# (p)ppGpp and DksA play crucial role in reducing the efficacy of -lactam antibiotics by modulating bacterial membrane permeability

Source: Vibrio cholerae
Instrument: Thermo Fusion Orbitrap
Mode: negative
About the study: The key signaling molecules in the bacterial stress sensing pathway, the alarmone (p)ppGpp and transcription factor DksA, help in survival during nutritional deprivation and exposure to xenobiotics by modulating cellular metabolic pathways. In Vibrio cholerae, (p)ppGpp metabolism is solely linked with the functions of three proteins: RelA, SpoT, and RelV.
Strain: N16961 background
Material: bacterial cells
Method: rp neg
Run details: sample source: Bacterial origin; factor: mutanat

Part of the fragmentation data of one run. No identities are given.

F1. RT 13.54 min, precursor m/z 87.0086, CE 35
{"mz": [54.9539,61.3290,61.6730,66.2289,68.0328,69.6752,69.7678,83.9685],
 "rel": [855,818,868,1000,821,773,833,963]}

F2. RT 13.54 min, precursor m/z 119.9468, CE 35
{"mz": [60.8723,61.9881,64.6969,65.6885,94.7534,106.3638,110.9704],
 "rel": [84,1000,85,86,94,109,98]}

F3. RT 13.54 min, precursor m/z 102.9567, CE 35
{"mz": [52.9986,55.6429,72.9788,80.6256],
 "rel": [986,1000,885,779]}

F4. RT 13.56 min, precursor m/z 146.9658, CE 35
{"mz": [61.9881],
 "rel": [1000]}

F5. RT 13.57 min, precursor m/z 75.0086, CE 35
{"mz": [50.5769,53.1799,72.1321,75.0085],
 "rel": [143,138,150,1000]}

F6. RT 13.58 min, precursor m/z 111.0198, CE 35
{"mz": [51.3921,52.4700,76.9162,78.9586,94.8411,108.4469],
 "rel": [834,758,908,1000,689,789]}

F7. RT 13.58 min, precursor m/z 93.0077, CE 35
{"mz": [55.0534,58.0892,58.9094,72.0453],
 "rel": [812,820,699,1000]}

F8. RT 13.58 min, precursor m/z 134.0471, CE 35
{"mz": [56.9945,59.0299,77.8815,84.9729,107.0359,134.0468],
 "rel": [341,354,334,406,386,1000]}

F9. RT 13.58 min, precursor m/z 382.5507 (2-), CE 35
{"mz": [55.4782,56.7186,58.3131,62.6437,63.2917,63.3658,63.3682,65.0193,66.9896,70.0978,72.3975,72.9427,76.2556,78.9587,81.1271,94.2602,134.0467,158.9247,159.1157,166.2911,168.1892,179.5191,187.9633,224.3590,320.6091,339.0782,482.2959,617.2263],
 "rel": [147,127,132,128,119,121,124,123,115,140,127,139,126,1000,136,148,622,241,125,127,151,138,136,152,150,176,157,157]}

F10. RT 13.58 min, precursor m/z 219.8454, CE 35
{"mz": [56.0249,94.0645,110.8764,129.1190,129.8667,131.1457,149.9764,149.9827,150.0015,150.0140],
 "rel": [771,798,849,827,822,771,958,985,1000,797]}

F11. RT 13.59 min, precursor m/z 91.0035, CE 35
{"mz": [55.1078,84.2447],
 "rel": [1000,965]}

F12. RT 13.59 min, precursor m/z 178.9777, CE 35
{"mz": [90.9978,94.9926,134.9876,178.9772],
 "rel": [939,86,1000,61]}

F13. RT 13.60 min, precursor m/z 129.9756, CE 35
{"mz": [61.9881],
 "rel": [1000]}

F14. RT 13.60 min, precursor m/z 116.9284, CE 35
{"mz": [69.9212,73.0290,99.9255,103.1436,104.0562,116.9282],
 "rel": [49,167,1000,44,55,746]}

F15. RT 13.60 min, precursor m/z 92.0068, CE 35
{"mz": [65.6645,80.8624,83.3366],
 "rel": [969,1000,949]}

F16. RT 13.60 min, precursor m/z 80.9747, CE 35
{"mz": [51.6901,52.4429,52.6353,58.6195],
 "rel": [1000,1000,888,964]}

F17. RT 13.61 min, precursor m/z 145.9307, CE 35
{"mz": [61.9879,66.9842,83.8125,91.3923,98.3208,100.1426],
 "rel": [1000,470,351,285,317,365]}

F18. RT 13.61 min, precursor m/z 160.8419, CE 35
{"mz": [64.9702,80.1093,99.0629,104.9856,160.8417],
 "rel": [417,405,414,373,1000]}

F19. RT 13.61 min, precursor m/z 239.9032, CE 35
{"mz": [69.0477,100.0532,114.9488,176.1625],
 "rel": [862,888,883,1000]}

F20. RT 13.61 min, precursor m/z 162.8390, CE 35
{"mz": [50.9833,61.9879,80.0912,162.8386],
 "rel": [577,607,549,1000]}

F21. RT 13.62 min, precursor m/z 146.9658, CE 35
{"mz": [61.9881],
 "rel": [1000]}

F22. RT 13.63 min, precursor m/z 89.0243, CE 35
{"mz": [51.5068,54.5257,63.0307,65.9574,75.5553,76.1919,76.2323,82.6231,85.3293,89.0241],
 "rel": [137,135,172,168,136,150,153,156,144,1000]}

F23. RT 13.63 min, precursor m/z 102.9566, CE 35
{"mz": [55.0096,62.1699,65.2662,69.3568,70.2601,74.8007,79.6533,87.8046,101.3471],
 "rel": [970,838,941,935,887,829,904,901,1000]}

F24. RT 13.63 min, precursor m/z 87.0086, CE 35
{"mz": [59.7340,65.2909,66.5185,76.9943,81.2733],
 "rel": [948,847,1000,821,818]}

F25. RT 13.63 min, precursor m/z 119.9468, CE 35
{"mz": [57.0040,61.6700,61.9881,64.2063,64.2320,76.2748,77.8012,94.0229],
 "rel": [76,102,1000,80,76,88,95,86]}

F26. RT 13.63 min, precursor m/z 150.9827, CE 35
{"mz": [63.0028,64.9918,76.0807,86.9969,106.9925,107.0608],
 "rel": [1000,426,367,347,625,431]}

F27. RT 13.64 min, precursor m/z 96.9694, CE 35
{"mz": [78.9588,79.9571,84.0920],
 "rel": [1000,837,62]}

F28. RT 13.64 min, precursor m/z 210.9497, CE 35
{"mz": [52.9140,55.6732,60.6204,63.6095,66.8582,67.2400,70.7379,111.2461,139.6881,150.0012,150.0073,178.4130,180.3708],
 "rel": [699,696,729,801,826,843,786,792,726,936,1000,743,828]}

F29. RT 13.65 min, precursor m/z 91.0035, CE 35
{"mz": [51.5355,81.3570],
 "rel": [844,1000]}

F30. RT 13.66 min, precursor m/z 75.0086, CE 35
{"mz": [53.1221,55.4394,56.3432,64.3011,65.1213,75.0085],
 "rel": [150,176,158,155,154,1000]}

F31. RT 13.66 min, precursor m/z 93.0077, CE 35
{"mz": [54.7932,57.9920,64.7908,65.2357],
 "rel": [876,945,1000,890]}

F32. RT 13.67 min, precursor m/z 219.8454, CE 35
{"mz": [129.8668,142.1588,150.9826,219.8449],
 "rel": [1000,495,675,624]}

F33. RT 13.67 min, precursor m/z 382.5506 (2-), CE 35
{"mz": [50.9860,52.4543,58.5268,59.2440,60.1308,61.9879,69.1056,71.6513,78.9588,87.7398,93.0727,93.7000,129.0391,134.0467,134.9873,141.4775,158.9253,172.6256,178.9773,202.5452,269.2297,276.0160,279.8588,339.0760,488.8227,650.1324,686.1414,759.9646],
 "rel": [118,117,120,114,117,135,116,110,1000,127,108,122,117,383,109,135,174,128,204,120,145,114,133,148,112,125,167,121]}

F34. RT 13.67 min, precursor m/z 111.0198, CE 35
{"mz": [51.1719,54.2278,56.3602,57.6358,78.9586,84.5853,87.6719,92.6529,94.4433,100.0879],
 "rel": [863,855,818,804,862,880,922,797,1000,944]}

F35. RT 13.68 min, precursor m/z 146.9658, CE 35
{"mz": [61.9881],
 "rel": [1000]}

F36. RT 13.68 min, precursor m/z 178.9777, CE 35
{"mz": [90.9978,94.9925,114.8932,134.9876,178.9772],
 "rel": [1000,49,44,999,105]}

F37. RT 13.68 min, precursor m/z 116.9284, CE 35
{"mz": [73.0290,94.9359,99.9255,116.9282],
 "rel": [161,41,1000,604]}

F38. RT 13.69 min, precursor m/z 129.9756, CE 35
{"mz": [61.9881],
 "rel": [1000]}

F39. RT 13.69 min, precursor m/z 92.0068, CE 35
{"mz": [50.3957,59.9680,73.9464,76.0927,76.5962,85.5697,86.4500],
 "rel": [899,1000,856,878,901,814,969]}

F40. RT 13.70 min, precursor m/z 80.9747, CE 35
{"mz": [51.9176,51.9448,51.9527,53.0109,53.0660,55.9575,55.9992,56.0452,57.9174,61.0785,62.0239,63.0844,63.0874,65.9859,67.0995,69.0489,69.0563,71.0998,71.9961,79.0009],
 "rel": [808,894,815,724,764,682,843,771,1000,718,758,774,793,812,913,734,696,801,899,734]}

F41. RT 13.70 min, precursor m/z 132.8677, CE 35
{"mz": [58.9345,68.7479,69.4140,77.4584,97.0759,129.7115,132.8673],
 "rel": [343,337,353,402,377,331,1000]}

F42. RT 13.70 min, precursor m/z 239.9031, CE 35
{"mz": [53.7755,54.2146,55.1830,58.2553,69.7887,72.1920,80.1852,94.0626,96.1771,106.5195,110.6317,128.4566,131.6633,232.4230],
 "rel": [759,779,849,754,704,734,732,914,870,1000,780,714,882,854]}

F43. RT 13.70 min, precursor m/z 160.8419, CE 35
{"mz": [54.1293,65.0971,68.1027,75.3429,91.9366,132.7686,138.6695,146.6423,150.6908,160.8420],
 "rel": [481,541,479,460,501,515,538,505,532,1000]}

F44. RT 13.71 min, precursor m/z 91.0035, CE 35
{"mz": [57.3273,58.6685],
 "rel": [999,1000]}

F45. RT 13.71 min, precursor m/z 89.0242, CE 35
{"mz": [51.0781,53.9644,89.0239],
 "rel": [253,236,1000]}

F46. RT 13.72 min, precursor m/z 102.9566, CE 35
{"mz": [59.0745,66.9194,66.9690,76.0719,97.9954],
 "rel": [900,885,1000,863,942]}

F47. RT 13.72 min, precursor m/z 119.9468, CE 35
{"mz": [50.9742,54.6669,61.7508,61.9881,70.4752,80.3899,81.1215,86.3545,91.4566,96.0577],
 "rel": [89,84,104,1000,104,97,109,97,91,106]}

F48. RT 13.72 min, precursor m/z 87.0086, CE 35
{"mz": [52.3786,56.4902,60.9369,66.5314,68.2961,69.3332,70.8076,81.5181,82.0517],
 "rel": [817,887,854,778,734,1000,776,888,937]}

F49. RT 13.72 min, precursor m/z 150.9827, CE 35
{"mz": [52.0421,63.0028,66.9723,94.0133,94.9925,98.9079,106.9924,116.0159,116.0881],
 "rel": [315,808,355,308,481,387,1000,319,386]}

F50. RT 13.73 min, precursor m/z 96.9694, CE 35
{"mz": [58.0380,78.9587,79.9570],
 "rel": [71,1000,812]}

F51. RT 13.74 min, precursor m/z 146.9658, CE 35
{"mz": [61.9881],
 "rel": [1000]}
